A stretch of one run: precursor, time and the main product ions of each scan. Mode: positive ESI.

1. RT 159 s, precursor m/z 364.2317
86.0856 <5>, 99.1276 <19>, 113.1080 <6>, 115.0747 <21>, 123.1301 <23>, 141.1727 <11>, 157.1664 <10>, 169.1550 <16>, 203.0793 <11>, 219.2426 <7>, 232.2910 <8>, 234.2054 <8>, 236.0730 <6>, 246.0928 <6>, 251.2677 <18>, 268.1080 <5>, 276.2477 <7>, 299.9656 <6>, 301.2038 <30>, 302.2265 <9>, 313.2077 <8>, 318.1301 <18>, 319.1947 <9>, 328.2930 <8>, 329.3111 <6>, 346.2327 <100>, 347.2638 <45>, 355.8629 <48>

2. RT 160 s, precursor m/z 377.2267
200.2512 <5>, 234.2621 <5>, 250.2876 <5>, 259.2424 <5>, 265.1627 <6>, 276.1492 <13>, 279.1090 <6>, 283.0217 <5>, 289.1833 <13>, 296.2503 <9>, 314.2696 <14>, 317.0724 <12>, 319.1339 <6>, 322.2570 <17>, 331.3064 <17>, 332.3017 <26>, 333.2304 <9>, 334.1667 <8>, 335.2780 <10>, 341.2729 <6>, 342.1679 <18>, 345.1558 <6>, 349.3490 <11>, 359.2100 <100>, 360.1536 <89>, 361.2052 <8>, 368.0147 <45>, 368.8854 <76>

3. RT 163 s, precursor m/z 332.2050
127.1474 <4>, 146.1849 <6>, 201.1320 <5>, 225.1577 <4>, 243.0895 <24>, 269.1371 <13>, 286.3101 <7>, 287.2206 <10>, 296.3406 <5>, 297.1635 <15>, 300.1942 <7>, 314.1538 <44>, 315.1412 <100>

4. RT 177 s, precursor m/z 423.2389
199.0627 <6>, 311.1344 <8>, 321.2672 <9>, 323.3229 <5>, 367.1724 <14>, 377.2613 <17>, 378.2901 <5>, 387.3424 <14>, 395.3835 <5>, 405.2950 <100>, 406.2532 <27>, 414.2078 <14>, 414.9314 <46>, 423.2444 <17>

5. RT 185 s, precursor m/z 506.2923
99.0703 <12>, 111.1274 <11>, 113.1095 <15>, 115.1005 <9>, 123.0770 <20>, 125.0637 <8>, 127.0707 <9>, 137.0697 <9>, 141.0516 <10>, 153.0190 <8>, 155.1404 <7>, 157.0055 <33>, 169.0689 <16>, 171.1268 <10>, 215.2487 <11>, 363.2957 <8>, 376.2151 <40>, 379.0320 <11>, 431.2761 <10>, 439.1965 <15>, 443.2676 <19>, 450.2353 <7>, 455.2591 <18>, 461.3195 <15>, 471.2759 <47>, 488.4902 <54>, 489.2592 <100>, 497.8029 <50>

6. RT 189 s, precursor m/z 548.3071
123.0724 <9>, 153.1288 <4>, 157.0004 <9>, 169.0921 <6>, 181.1424 <4>, 232.2172 <4>, 357.1481 <4>, 375.1400 <18>, 418.2378 <16>, 460.2633 <4>, 471.1568 <4>, 473.2271 <7>, 481.1975 <5>, 485.2494 <8>, 488.3038 <5>, 495.2111 <5>, 497.3014 <4>, 503.3133 <54>, 512.3324 <4>, 513.2444 <33>, 530.3427 <23>, 531.2936 <100>, 539.5621 <6>

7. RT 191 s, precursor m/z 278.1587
97.1241 <6>, 101.1106 <4>, 115.1552 <34>, 125.0910 <28>, 137.1563 <6>, 143.1160 <23>, 164.1379 <11>, 165.1476 <9>, 169.1767 <12>, 175.1698 <4>, 187.1810 <17>, 188.0415 <5>, 201.1733 <11>, 204.1961 <48>, 215.1681 <52>, 218.1344 <4>, 220.2655 <5>, 232.9905 <21>, 243.0876 <84>, 260.1721 <100>, 261.1190 <73>

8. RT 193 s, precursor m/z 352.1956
99.0640 <17>, 101.0406 <15>, 111.0208 <11>, 113.0331 <33>, 115.1086 <7>, 121.1501 <8>, 122.9754 <10>, 125.0579 <6>, 131.0206 <10>, 139.0772 <4>, 141.1034 <5>, 171.2236 <6>, 222.1905 <22>, 255.2570 <5>, 278.2472 <11>, 289.1070 <40>, 306.1991 <4>, 307.2296 <5>, 316.1823 <8>, 317.0819 <14>, 324.2717 <4>, 334.1878 <100>, 335.1713 <13>

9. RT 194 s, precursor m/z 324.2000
169.1740 <5>, 177.1055 <5>, 266.2081 <5>, 279.1599 <18>, 289.0023 <39>, 292.1969 <7>, 306.1823 <100>, 307.2425 <25>, 316.2418 <13>

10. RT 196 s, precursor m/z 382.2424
97.1166 <6>, 115.1307 <4>, 123.1525 <5>, 241.1544 <5>, 263.2459 <4>, 285.2006 <6>, 319.3076 <4>, 322.3479 <8>, 327.0959 <19>, 336.3767 <8>, 337.3302 <18>, 346.2961 <9>, 347.2527 <5>, 350.3312 <11>, 364.3175 <100>, 365.2639 <21>

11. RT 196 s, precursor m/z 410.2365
95.1142 <6>, 97.0745 <18>, 99.0456 <12>, 101.0461 <7>, 109.1284 <6>, 111.0390 <7>, 113.0520 <8>, 115.1372 <7>, 123.0576 <29>, 124.9621 <8>, 131.0537 <8>, 137.1439 <4>, 139.1156 <5>, 141.1300 <14>, 165.1065 <6>, 171.1842 <5>, 295.3549 <8>, 313.0776 <8>, 329.1288 <26>, 347.1618 <21>, 364.4313 <6>, 365.2690 <18>, 374.3700 <11>, 375.2543 <6>, 378.2931 <4>, 391.3248 <16>, 392.3080 <100>, 393.2403 <17>

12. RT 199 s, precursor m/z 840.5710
311.3850 <8>, 313.2276 <5>, 710.5692 <6>, 773.5957 <31>, 777.5479 <6>, 787.5128 <8>, 795.5294 <100>, 804.9678 <7>, 805.6973 <15>, 822.8655 <34>, 823.6362 <59>

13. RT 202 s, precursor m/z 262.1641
98.0595 <44>, 111.0674 <7>, 113.0828 <7>, 115.0757 <5>, 121.1015 <5>, 138.0907 <28>, 139.8977 <4>, 149.0600 <13>, 150.0625 <9>, 153.1152 <6>, 155.1066 <6>, 156.1010 <13>, 157.9516 <5>, 172.0956 <11>, 207.7787 <4>, 209.1156 <4>, 217.1175 <100>, 234.1560 <9>, 244.8651 <5>

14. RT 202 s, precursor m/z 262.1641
217.0966 <100>, 227.1039 <14>, 245.1340 <15>

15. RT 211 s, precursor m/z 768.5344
376.2750 <23>, 392.3222 <14>, 393.3555 <40>, 750.6927 <9>, 751.5196 <100>

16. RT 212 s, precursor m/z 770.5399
393.4333 <14>, 394.2726 <18>, 395.3472 <12>, 686.7863 <4>, 703.4036 <9>, 711.9047 <12>, 717.5524 <4>, 735.5298 <24>, 740.7101 <8>, 752.5831 <22>, 753.5206 <100>, 770.5436 <14>

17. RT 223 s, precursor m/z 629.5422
271.2509 <6>, 341.3416 <100>, 342.3163 <29>, 343.3182 <9>, 345.3025 <6>, 611.5809 <6>, 612.3945 <5>, 620.5750 <7>

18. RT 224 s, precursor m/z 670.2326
295.1343 <6>, 635.3391 <20>, 652.5954 <25>, 653.3353 <100>, 661.6235 <16>

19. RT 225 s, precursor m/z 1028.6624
331.1942 <15>, 613.6773 <10>, 653.6062 <16>, 668.6274 <10>, 680.6115 <11>, 725.8969 <10>, 736.5569 <14>, 788.4536 <10>, 834.8239 <19>, 861.6453 <9>, 882.9633 <17>, 885.4434 <11>, 896.7692 <15>, 914.8121 <13>, 922.3409 <11>, 943.7710 <21>, 961.4807 <12>, 965.5256 <9>, 966.6155 <20>, 968.6771 <29>, 970.6746 <12>, 985.1310 <18>, 991.9290 <14>, 993.7723 <49>, 996.8253 <34>, 997.7622 <89>, 1010.9483 <52>, 1011.7123 <100>

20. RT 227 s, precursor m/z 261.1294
98.0762 <5>, 137.1663 <5>, 139.1481 <13>, 149.1580 <12>, 151.1695 <5>, 165.1550 <5>, 175.1603 <6>, 185.1810 <6>, 187.1005 <8>, 198.2481 <5>, 201.1334 <10>, 203.2419 <17>, 205.1593 <20>, 215.2310 <37>, 219.1917 <8>, 226.0923 <5>, 229.1346 <6>, 231.1512 <8>, 233.1651 <28>, 243.1502 <100>, 244.1913 <14>

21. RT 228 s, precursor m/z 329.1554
123.0520 <13>, 137.0554 <24>, 139.0779 <8>, 181.0835 <15>, 183.0673 <27>, 195.0919 <17>, 197.0742 <58>, 211.1761 <6>, 237.1824 <4>, 239.0375 <8>, 247.0323 <5>, 251.0021 <6>, 252.9932 <14>, 255.1477 <100>, 269.2677 <14>, 311.2914 <13>

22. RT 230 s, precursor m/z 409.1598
122.9569 <8>, 177.0908 <8>, 181.1191 <8>, 193.0969 <6>, 205.0969 <10>, 221.1462 <8>, 235.1541 <10>, 237.1837 <20>, 245.1036 <12>, 251.1429 <13>, 255.1301 <18>, 268.9826 <6>, 277.1737 <26>, 279.1970 <9>, 289.1902 <7>, 291.2011 <9>, 292.1855 <9>, 293.2264 <15>, 295.2722 <7>, 309.3241 <5>, 321.1578 <9>, 327.1611 <100>, 335.2662 <17>, 349.2534 <51>, 351.1886 <15>, 377.2520 <6>, 391.2888 <21>, 392.2688 <21>

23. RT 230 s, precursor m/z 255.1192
123.0256 <54>, 137.0192 <34>, 138.0764 <8>, 173.0314 <6>, 181.1141 <100>, 187.0129 <9>, 195.1115 <18>, 197.1166 <9>, 209.2337 <7>, 223.0980 <9>, 237.1626 <50>

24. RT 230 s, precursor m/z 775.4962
398.2401 <60>, 399.2435 <100>, 400.2461 <56>

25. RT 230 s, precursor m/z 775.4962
398.3701 <59>, 399.3195 <100>, 400.2462 <57>

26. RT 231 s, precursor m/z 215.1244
95.1082 <14>, 110.9880 <9>, 115.1300 <6>, 116.1088 <6>, 123.1030 <44>, 138.1639 <8>, 139.1463 <7>, 140.1664 <45>, 141.1436 <24>, 155.1614 <34>, 158.1754 <7>, 159.1467 <19>, 168.1589 <6>, 169.0846 <31>, 179.1697 <23>, 181.1250 <7>, 183.1587 <9>, 185.1473 <56>, 187.0164 <40>, 197.2051 <100>, 198.1923 <18>

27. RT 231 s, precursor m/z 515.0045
104.9917 <32>, 186.9948 <100>, 268.9975 <48>

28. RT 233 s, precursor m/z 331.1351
137.1119 <9>, 139.0732 <9>, 165.0281 <20>, 174.9351 <17>, 177.1669 <9>, 183.1893 <16>, 191.2305 <10>, 197.1657 <19>, 198.2141 <14>, 199.0704 <16>, 211.2131 <28>, 213.0597 <11>, 225.1902 <10>, 241.2274 <9>, 249.0305 <87>, 253.0393 <65>, 255.0708 <37>, 255.9708 <9>, 257.2019 <47>, 271.1146 <72>, 273.1627 <28>, 275.2062 <26>, 285.3374 <20>, 287.1754 <9>, 299.2144 <17>, 303.2645 <12>, 313.2595 <100>, 314.2685 <23>

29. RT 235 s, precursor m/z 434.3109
94.9421 <9>, 104.9920 <14>, 172.0895 <9>, 246.1465 <9>, 262.2908 <8>, 270.1429 <15>, 276.8676 <8>, 313.9250 <9>, 376.2590 <100>, 411.0482 <9>

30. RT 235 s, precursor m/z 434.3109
99.0228 <10>, 132.1406 <6>, 227.2268 <10>, 229.1290 <6>, 270.2390 <16>, 289.1313 <5>, 294.2611 <8>, 307.1367 <11>, 320.9657 <6>, 322.8609 <11>, 334.8564 <11>, 345.2610 <5>, 352.2023 <22>, 352.9926 <20>, 361.2690 <7>, 374.3968 <8>, 375.1857 <6>, 376.3070 <100>, 377.2443 <12>, 389.2732 <10>, 390.3019 <17>, 392.6705 <8>, 399.2189 <14>, 402.3115 <7>, 412.7346 <7>, 416.2898 <28>, 417.3675 <46>, 426.5130 <9>

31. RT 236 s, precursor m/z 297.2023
179.1941 <4>, 195.1101 <18>, 196.0591 <8>, 227.0913 <100>, 265.2256 <5>, 279.2211 <18>

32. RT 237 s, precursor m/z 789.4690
398.2398 <100>, 414.2378 <47>

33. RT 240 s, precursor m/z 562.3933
171.1303 <100>, 187.1663 <46>, 376.2773 <24>, 392.2845 <6>, 545.3557 <5>

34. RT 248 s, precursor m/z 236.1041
113.0325 <7>, 114.1218 <6>, 159.0574 <14>, 160.2019 <5>, 178.1170 <5>, 194.1787 <5>, 200.1678 <5>, 208.1954 <6>, 218.1135 <33>, 219.0832 <100>

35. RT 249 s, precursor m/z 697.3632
305.3081 <20>, 323.3468 <80>, 340.0280 <24>, 678.1044 <4>, 679.0942 <11>, 680.3403 <100>

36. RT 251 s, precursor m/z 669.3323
277.3208 <5>, 295.2225 <68>, 340.0443 <20>, 650.5630 <6>, 652.1659 <100>

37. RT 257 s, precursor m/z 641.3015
101.9729 <42>, 109.1010 <60>, 133.0852 <78>, 191.0151 <47>, 240.0149 <36>, 245.9261 <42>, 273.0564 <35>, 340.0039 <100>, 362.0788 <41>, 368.6887 <41>, 399.8643 <37>, 498.4034 <34>, 544.2381 <38>, 591.0795 <37>, 598.1443 <32>

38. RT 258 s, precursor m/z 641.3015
267.2781 <43>, 340.1324 <17>, 499.4142 <5>, 543.1257 <5>, 567.0446 <6>, 597.4055 <5>, 611.2105 <9>, 611.9550 <4>, 622.6016 <5>, 624.1502 <100>, 626.3538 <4>, 632.8728 <48>, 633.4849 <24>

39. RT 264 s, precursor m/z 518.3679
142.1586 <36>, 143.1175 <100>, 143.1619 <14>

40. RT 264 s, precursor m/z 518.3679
142.1681 <18>, 143.0970 <100>, 501.3078 <13>, 509.8405 <8>

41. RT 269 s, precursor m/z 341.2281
195.0912 <38>, 271.1269 <100>, 277.1474 <10>, 309.1894 <5>

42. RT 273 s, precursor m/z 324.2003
138.0936 <19>, 140.1558 <34>, 152.1207 <24>, 165.1487 <19>, 169.1605 <9>, 173.1647 <18>, 183.1195 <10>, 193.0881 <20>, 209.2007 <19>, 211.1769 <20>, 237.1823 <11>, 240.1617 <16>, 251.3002 <9>, 253.2532 <19>, 254.3097 <11>, 255.2040 <100>, 264.1827 <9>, 265.2184 <12>, 266.2299 <11>, 267.1633 <23>, 278.2786 <18>, 279.2506 <17>, 289.1414 <29>, 292.2398 <16>, 293.2391 <11>, 306.2561 <84>, 307.2251 <52>, 316.3035 <13>

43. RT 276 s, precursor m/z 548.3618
99.0799 <15>, 133.0855 <65>, 143.1062 <17>, 157.1328 <6>, 171.1487 <100>, 172.1521 <55>, 173.1643 <82>, 177.1115 <13>, 187.1324 <13>, 376.2585 <47>, 377.2616 <94>

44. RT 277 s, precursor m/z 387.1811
105.0694 <100>, 181.0831 <5>, 183.0624 <10>, 195.0987 <8>, 255.1196 <15>, 313.1613 <5>, 331.1295 <13>

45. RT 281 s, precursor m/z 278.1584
92.0897 <19>, 94.9241 <17>, 140.1427 <17>, 221.1149 <40>, 222.1201 <100>

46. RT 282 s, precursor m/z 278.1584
97.1190 <5>, 101.0435 <5>, 115.1132 <17>, 123.1116 <4>, 125.0383 <7>, 129.0944 <6>, 143.0566 <9>, 169.0785 <11>, 173.1813 <6>, 181.2000 <12>, 187.1850 <8>, 192.2266 <13>, 204.1887 <30>, 215.0647 <88>, 217.0628 <5>, 218.1915 <17>, 219.1424 <7>, 220.1772 <10>, 221.1776 <33>, 222.1678 <36>, 231.1217 <6>, 232.2512 <6>, 243.0357 <36>, 250.2261 <12>, 260.1969 <100>, 261.2265 <47>

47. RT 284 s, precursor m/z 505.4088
130.1133 <100>, 376.2628 <55>, 433.2052 <6>, 475.2046 <15>, 476.2184 <8>, 488.1874 <5>

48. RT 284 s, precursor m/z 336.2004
101.1039 <11>, 111.1284 <5>, 123.1163 <40>, 141.1268 <12>, 169.1960 <22>, 173.1054 <9>, 187.1009 <4>, 201.0776 <11>, 203.2131 <4>, 243.0123 <5>, 252.1951 <22>, 266.1707 <8>, 273.1519 <6>, 278.2136 <11>, 291.2033 <14>, 292.2854 <5>, 294.1738 <7>, 301.2598 <30>, 318.2004 <100>, 319.2056 <79>

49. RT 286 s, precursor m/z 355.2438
165.0943 <7>, 195.1001 <54>, 209.1247 <4>, 241.1628 <100>, 277.1781 <16>, 285.1395 <83>, 337.2596 <5>

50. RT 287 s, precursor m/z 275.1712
59.0244 <46>, 125.1417 <6>, 135.1488 <4>, 149.1416 <9>, 153.1758 <18>, 169.1984 <6>, 173.0903 <6>, 215.1243 <17>, 217.1656 <16>, 219.0828 <97>, 229.2330 <15>, 231.2325 <5>, 233.1873 <19>, 239.0511 <6>, 240.0999 <19>, 243.1248 <5>, 247.1440 <12>, 257.1715 <93>, 258.1966 <100>

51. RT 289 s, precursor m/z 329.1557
123.0421 <13>, 137.0179 <31>, 138.0834 <5>, 181.1720 <19>, 183.0732 <27>, 195.1045 <18>, 197.0569 <39>, 211.1768 <5>, 239.0960 <6>, 250.9896 <12>, 252.9759 <24>, 255.1027 <100>, 269.1632 <9>, 311.2249 <28>, 312.2003 <4>

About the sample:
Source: Homo sapiens
Instrument: LTQ Orbitrap Velos
Study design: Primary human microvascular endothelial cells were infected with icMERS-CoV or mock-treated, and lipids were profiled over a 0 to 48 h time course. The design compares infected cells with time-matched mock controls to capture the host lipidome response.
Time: 12 h
Treatment: icMERS-CoV infection
Method: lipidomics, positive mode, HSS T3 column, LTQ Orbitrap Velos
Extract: MPLEx chloroform phase (lipids)
Material: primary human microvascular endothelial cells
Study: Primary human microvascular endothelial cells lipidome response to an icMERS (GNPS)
